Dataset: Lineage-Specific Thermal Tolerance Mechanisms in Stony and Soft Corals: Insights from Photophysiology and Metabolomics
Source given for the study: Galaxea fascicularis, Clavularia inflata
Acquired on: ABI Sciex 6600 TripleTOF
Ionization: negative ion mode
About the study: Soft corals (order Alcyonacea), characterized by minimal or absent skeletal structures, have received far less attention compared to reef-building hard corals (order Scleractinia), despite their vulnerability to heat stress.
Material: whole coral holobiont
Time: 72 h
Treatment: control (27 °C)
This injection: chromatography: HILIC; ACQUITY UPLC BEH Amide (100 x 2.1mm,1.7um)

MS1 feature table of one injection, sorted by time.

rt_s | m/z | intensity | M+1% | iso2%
181 | 603.365 | 1.9e6 | 38 | -
181 | 706.236 | 1.6e6 | - | -
181 | 302.066 | 1.6e6 | - | -
181 | 708.233 | 1.5e6 | - | -
181 | 390.050 | 1.4e6 | - | -
181 | 558.370 | 1.2e6 | - | -
181 | 287.054 | 1.2e6 | - | -
181 | 429.297 | 1.2e6 | - | -
181 | 656.245 | 1.1e6 | - | -
181 | 692.256 | 1.1e6 | - | -
181 | 632.313 | 1.0e6 | - | -
181 | 690.259 | 1.0e6 | - | -
181 | 238.036 | 8.5e5 | - | -
181 | 694.003 | 8.5e5 | - | -
181 | 978.681 | 7.3e5 | - | -
181 | 304.063 | 7.0e5 | - | -
181 | 658.242 | 6.7e5 | - | -
181 | 74.940 | 6.5e5 | - | -
181 | 239.068 | 6.5e5 | - | -
181 | 979.350 | 6.5e5 | - | -
181 | 640.267 | 6.3e5 | - | -
181 | 465.299 | 2.7e6 | 27 | -
181 | 120.009 | 2.7e6 | - | -
181 | 166.051 | 1.6e6 | - | -
181 | 308.089 | 1.1e6 | - | -
181 | 577.302 | 1.1e6 | - | -
181 | 695.999 | 1.1e6 | - | -
181 | 1052.016 | 1.0e6 | - | -
181 | 140.035 | 8.8e5 | - | -
181 | 224.057 | 8.7e5 | - | -
181 | 284.078 | 8.1e5 | - | -
181 | 227.076 | 8.1e5 | - | -
181 | 502.245 | 7.5e5 | - | -
181 | 1079.017 | 7.5e5 | - | -
181 | 213.052 | 7.4e5 | - | -
181 | 233.033 | 6.5e5 | - | -
182 | 360.095 | 1.3e6 | - | -
182 | 837.007 | 8.2e5 | - | -
182 | 198.954 | 7.5e5 | - | -
183 | 283.039 | 1.2e6 | - | -
183 | 694.667 | 7.8e5 | - | -
183 | 355.984 | 7.6e5 | - | -
183 | 174.041 | 1.3e7 | 6 | -
183 | 130.051 | 1.3e6 | - | -
183 | 85.008 | 6.6e5 | - | -
183 | 695.335 | 6.1e5 | - | -
184 | 132.868 | 3.2e6 | - | -
184 | 136.863 | 9.8e5 | - | -
184 | 945.512 | 7.7e5 | - | -
184 | 123.056 | 7.5e5 | - | -
184 | 838.673 | 6.2e5 | - | -
185 | 75.009 | 1.0e7 | - | -
185 | 112.999 | 7.8e6 | - | -
185 | 88.004 | 3.8e6 | - | -
185 | 331.115 | 3.5e6 | - | -
185 | 128.010 | 2.6e6 | - | -
185 | 134.865 | 2.5e6 | - | -
185 | 251.079 | 2.4e6 | - | -
185 | 838.006 | 1.4e6 | 52 | -
185 | 144.970 | 1.3e6 | - | -
185 | 253.047 | 8.3e5 | - | -
185 | 328.484 | 7.7e5 | - | -
185 | 263.031 | 7.5e5 | - | -
185 | 198.041 | 7.0e5 | - | -
185 | 551.243 | 7.4e6 | 33 | -
185 | 253.029 | 3.6e6 | - | -
185 | 193.979 | 2.3e6 | - | -
185 | 462.989 | 9.1e5 | - | -
185 | 86.001 | 7.7e5 | - | -
185 | 500.322 | 6.7e5 | - | -
185 | 409.986 | 6.3e5 | - | -
186 | 522.273 | 2.3e6 | - | -
186 | 117.020 | 2.1e6 | - | -
186 | 522.260 | 1.7e6 | 38 | -
186 | 73.029 | 1.7e6 | - | -
186 | 115.040 | 1.3e6 | - | -
186 | 145.015 | 1.0e6 | - | -
186 | 429.153 | 1.0e6 | - | -
186 | 562.233 | 9.3e5 | - | -
186 | 157.015 | 7.9e5 | - | -
186 | 142.051 | 7.6e5 | - | -
186 | 725.316 | 7.0e5 | - | -
187 | 474.344 | 6.4e6 | 30 | -
187 | 112.015 | 5.2e6 | - | -
187 | 524.336 | 4.8e6 | - | -
187 | 558.238 | 4.3e6 | 31 | 80
187 | 574.215 | 3.4e6 | 24 | 62
187 | 179.032 | 2.9e6 | - | -
187 | 483.309 | 2.4e6 | 28 | -
187 | 602.302 | 2.3e6 | - | -
187 | 100.004 | 2.2e6 | - | -
187 | 297.040 | 2.0e6 | - | -
187 | 127.015 | 1.8e6 | - | -
187 | 526.333 | 1.7e6 | - | -
187 | 524.274 | 1.1e6 | - | -
187 | 161.036 | 9.3e5 | - | -
187 | 137.010 | 8.9e5 | - | -
187 | 361.125 | 7.9e5 | - | -
187 | 255.062 | 6.6e5 | - | -
187 | 500.278 | 6.9e6 | 33 | -
